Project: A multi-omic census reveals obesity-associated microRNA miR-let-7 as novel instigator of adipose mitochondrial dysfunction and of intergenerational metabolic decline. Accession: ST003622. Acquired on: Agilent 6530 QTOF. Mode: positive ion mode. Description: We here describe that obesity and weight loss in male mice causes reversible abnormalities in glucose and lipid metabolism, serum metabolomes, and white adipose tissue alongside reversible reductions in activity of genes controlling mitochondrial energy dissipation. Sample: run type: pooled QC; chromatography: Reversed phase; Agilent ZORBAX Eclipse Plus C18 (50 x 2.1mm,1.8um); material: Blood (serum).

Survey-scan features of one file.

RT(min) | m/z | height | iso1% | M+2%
4.79 | 427.140 | 1.6e3 | - | -
4.79 | 420.154 | 1.2e3 | - | -
4.79 | 367.033 | 1.1e3 | - | -
4.79 | 169.027 | 7.6e2 | - | -
4.79 | 103.053 | 7.3e2 | - | -
4.79 | 427.035 | 7.2e2 | - | -
4.80 | 995.167 | 4.3e3 | 44 | -
4.80 | 77.039 | 3.9e3 | - | -
4.80 | 689.082 | 2.5e3 | - | -
4.80 | 957.209 | 2.4e3 | 48 | 20
4.80 | 1017.148 | 2.0e3 | 33 | -
4.80 | 941.232 | 1.7e3 | 59 | 100
4.80 | 125.000 | 1.7e3 | - | -
4.80 | 1027.104 | 1.6e3 | 46 | -
4.80 | 963.221 | 1.3e3 | - | -
4.80 | 1001.182 | 1.2e3 | - | -
4.80 | 666.102 | 1.1e3 | - | -
4.80 | 165.037 | 1.0e3 | - | -
4.80 | 349.063 | 3.7e3 | 17 | -
4.80 | 1014.484 | 3.5e3 | 89 | -
4.80 | 165.091 | 3.2e3 | - | -
4.80 | 173.025 | 3.0e3 | - | -
4.80 | 395.147 | 2.9e3 | - | -
4.80 | 209.118 | 2.5e3 | - | -
4.80 | 979.196 | 1.8e3 | 52 | -
4.80 | 147.080 | 1.4e3 | - | -
4.80 | 972.184 | 1.3e3 | - | -
4.80 | 1011.139 | 1.2e3 | - | -
4.80 | 105.044 | 1.2e3 | - | -
4.80 | 402.018 | 1.2e3 | - | -
4.80 | 1025.977 | 1.0e3 | 75 | -
4.80 | 601.267 | 1.0e3 | - | -
4.80 | 676.996 | 8.8e2 | 86 | -
4.81 | 417.130 | 3.8e3 | 24 | -
4.81 | 125.988 | 1.3e3 | - | -
4.81 | 601.257 | 1.1e3 | 60 | -
4.81 | 1013.551 | 1.0e3 | - | -
4.81 | 1007.187 | 7.0e2 | - | -
4.82 | 679.125 | 1.7e3 | - | -
4.82 | 675.862 | 8.5e2 | 96 | -
4.82 | 406.205 | 3.9e3 | 42 | -
4.82 | 281.174 | 2.4e3 | - | -
4.82 | 811.620 | 1.6e3 | - | -
4.82 | 924.023 | 9.6e2 | - | -
4.82 | 407.201 | 7.3e2 | - | -
4.83 | 640.615 | 4.2e3 | 89 | -
4.83 | 960.420 | 3.4e3 | 100 | -
4.83 | 220.136 | 2.7e3 | - | -
4.83 | 635.626 | 2.6e3 | - | -
4.83 | 641.620 | 1.9e3 | - | -
4.83 | 480.966 | 1.6e3 | - | -
4.83 | 966.934 | 1.4e3 | 81 | -
4.83 | 640.287 | 8.1e2 | - | -
4.83 | 151.111 | 8.0e2 | - | -
4.83 | 811.038 | 7.7e2 | - | -
4.83 | 473.481 | 7.3e2 | - | -
4.83 | 957.934 | 7.1e2 | - | -
4.84 | 897.941 | 3.4e3 | 110 | -
4.84 | 137.132 | 1.5e3 | - | -
4.84 | 477.145 | 1.1e3 | - | -
4.84 | 702.047 | 7.1e2 | - | -
4.84 | 963.431 | 1.6e3 | - | -
4.84 | 598.962 | 1.2e3 | 137 | -
4.84 | 909.435 | 9.4e2 | - | -
4.84 | 477.220 | 7.4e2 | - | -
4.85 | 966.427 | 1.4e3 | 77 | -
4.85 | 483.138 | 1.6e3 | - | -
4.85 | 439.172 | 1.3e3 | - | -
4.85 | 76.039 | 8.6e2 | - | -
4.85 | 931.456 | 7.0e2 | - | -
4.86 | 461.157 | 2.3e3 | - | -
4.86 | 321.098 | 9.4e2 | - | -
4.86 | 166.087 | 7.1e2 | - | -
4.86 | 983.989 | 3.3e3 | - | -
4.86 | 994.486 | 1.8e3 | - | -
4.86 | 924.006 | 8.7e2 | - | -
4.86 | 120.082 | 7.0e2 | - | -
4.87 | 983.006 | 4.0e3 | 95 | -
4.87 | 208.097 | 3.8e3 | - | -
4.87 | 245.138 | 3.0e3 | - | -
4.87 | 655.660 | 1.8e3 | - | -
4.87 | 994.970 | 1.6e3 | - | -
4.87 | 656.333 | 1.3e3 | - | -
4.87 | 983.765 | 3.5e3 | - | -
4.87 | 818.744 | 1.1e3 | 118 | -
4.88 | 116.071 | 3.0e3 | - | -
4.88 | 983.199 | 3.0e3 | - | -
4.88 | 984.219 | 1.3e3 | - | -
4.88 | 860.536 | 1.3e3 | - | -
4.88 | 355.160 | 8.6e2 | - | -
4.89 | 202.144 | 1.9e3 | - | -
4.89 | 993.503 | 9.7e2 | - | -
4.89 | 714.345 | 8.2e2 | - | -
4.89 | 395.147 | 1.6e3 | - | -
4.89 | 224.127 | 1.4e3 | - | -
4.89 | 206.085 | 1.3e3 | - | -
4.89 | 646.774 | 1.2e3 | 64 | -
4.90 | 304.192 | 3.5e3 | - | -
4.90 | 1041.672 | 2.1e3 | - | -
4.90 | 392.258 | 8.5e2 | - | -
4.90 | 988.611 | 8.0e2 | - | -
4.90 | 981.471 | 4.2e3 | - | -
4.90 | 76.040 | 1.7e3 | - | -
4.90 | 392.252 | 1.5e3 | - | -
4.90 | 1004.056 | 1.2e3 | - | -
4.90 | 439.171 | 8.7e2 | - | -
4.91 | 389.076 | 2.9e3 | - | -
4.91 | 755.150 | 7.7e2 | - | -
4.92 | 125.000 | 7.0e2 | - | -
4.94 | 247.108 | 1.9e3 | - | -
4.94 | 375.112 | 9.4e2 | - | -
4.94 | 745.193 | 7.6e2 | - | -
4.94 | 792.340 | 7.5e2 | - | -
4.95 | 137.134 | 1.5e3 | - | -
4.98 | 1021.509 | 1.1e3 | - | -
4.98 | 461.156 | 1.1e3 | - | -
4.98 | 143.036 | 9.0e2 | - | -
4.98 | 206.083 | 8.9e2 | - | -
4.98 | 968.695 | 8.5e2 | - | -
4.99 | 304.176 | 1.8e3 | - | -
5.00 | 326.155 | 1.4e3 | - | -
5.00 | 505.185 | 1.4e3 | - | -
5.01 | 409.144 | 7.4e2 | - | -
5.01 | 449.065 | 2.3e3 | - | -
5.01 | 77.039 | 1.5e3 | - | -
5.01 | 217.052 | 9.8e2 | - | -
5.02 | 849.226 | 4.1e3 | 39 | 21
5.02 | 843.205 | 3.4e3 | 39 | 17
5.02 | 827.235 | 2.8e3 | 30 | -
5.02 | 125.000 | 2.4e3 | - | -
5.02 | 398.152 | 1.2e3 | - | -
5.02 | 165.091 | 1.2e3 | - | -
5.02 | 337.161 | 1.2e3 | - | -
5.02 | 455.081 | 8.4e2 | - | -
5.03 | 449.070 | 1.8e3 | - | -
5.03 | 423.200 | 1.6e3 | 36 | -
5.03 | 845.634 | 1.1e3 | - | -
5.03 | 846.033 | 1.0e3 | - | -
5.03 | 868.368 | 9.3e2 | - | -
5.03 | 144.981 | 7.7e2 | - | -
5.05 | 116.069 | 7.4e2 | - | -
5.05 | 121.138 | 7.1e2 | - | -
5.06 | 505.180 | 1.5e3 | - | -
5.06 | 673.229 | 1.0e3 | - | -
5.07 | 64.017 | 1.6e3 | - | -
5.07 | 549.206 | 1.3e3 | - | -
5.07 | 171.101 | 1.3e3 | - | -
5.09 | 493.093 | 2.7e3 | 19 | -
5.09 | 931.257 | 2.5e3 | - | -
5.09 | 125.000 | 2.2e3 | - | -
5.09 | 247.051 | 1.2e3 | - | -
5.09 | 165.090 | 1.1e3 | - | -
5.09 | 937.277 | 4.1e3 | 35 | 22
5.09 | 77.040 | 1.4e3 | - | -
5.09 | 290.139 | 9.3e2 | - | -
5.10 | 330.132 | 3.6e3 | - | -
5.10 | 100.076 | 1.8e3 | - | -
5.10 | 499.112 | 1.2e3 | - | -
5.10 | 169.026 | 9.2e2 | - | -
5.11 | 137.131 | 1.2e3 | - | -
5.12 | 970.582 | 1.8e3 | - | -
5.13 | 968.801 | 2.1e3 | - | -
5.13 | 968.355 | 1.6e3 | - | -
5.15 | 77.038 | 9.4e2 | - | -
5.16 | 537.117 | 2.3e3 | - | -
5.16 | 500.226 | 2.0e3 | - | -
5.16 | 1025.322 | 1.5e3 | 54 | -
5.16 | 965.323 | 7.1e2 | 52 | -
5.17 | 543.135 | 2.0e3 | - | -
5.19 | 185.113 | 1.7e3 | - | -
5.19 | 351.123 | 1.0e3 | - | -
5.19 | 107.070 | 9.6e2 | - | -
5.19 | 288.219 | 1.6e3 | - | -
5.20 | 536.764 | 2.5e3 | 79 | -
5.21 | 581.145 | 2.6e3 | 40 | -
5.21 | 124.999 | 1.7e3 | - | -
5.21 | 291.079 | 1.2e3 | - | -
5.21 | 568.179 | 7.8e2 | - | -
5.21 | 283.090 | 1.0e3 | - | -
5.21 | 89.506 | 7.7e2 | - | -
5.22 | 587.163 | 3.2e3 | - | -
5.22 | 589.159 | 7.3e2 | - | -
5.24 | 305.104 | 1.0e3 | - | -
5.24 | 188.128 | 1.0e3 | - | -
5.24 | 331.208 | 1.1e3 | - | -
5.25 | 631.189 | 4.1e3 | - | -
5.25 | 625.172 | 2.4e3 | 33 | 15
5.25 | 248.165 | 1.1e3 | - | -
5.25 | 309.226 | 9.6e2 | - | -
5.28 | 133.088 | 8.3e2 | - | -
5.28 | 675.215 | 2.7e3 | - | -
5.28 | 151.098 | 1.3e3 | - | -
5.28 | 669.200 | 1.1e3 | 43 | -
5.28 | 1005.745 | 8.8e2 | - | -
5.28 | 89.060 | 8.6e2 | - | -
5.28 | 327.118 | 7.1e2 | - | -
5.29 | 1000.754 | 1.2e3 | - | -
5.29 | 1000.503 | 2.4e3 | - | -
5.29 | 1000.254 | 2.1e3 | - | -
5.29 | 999.756 | 8.4e2 | - | -
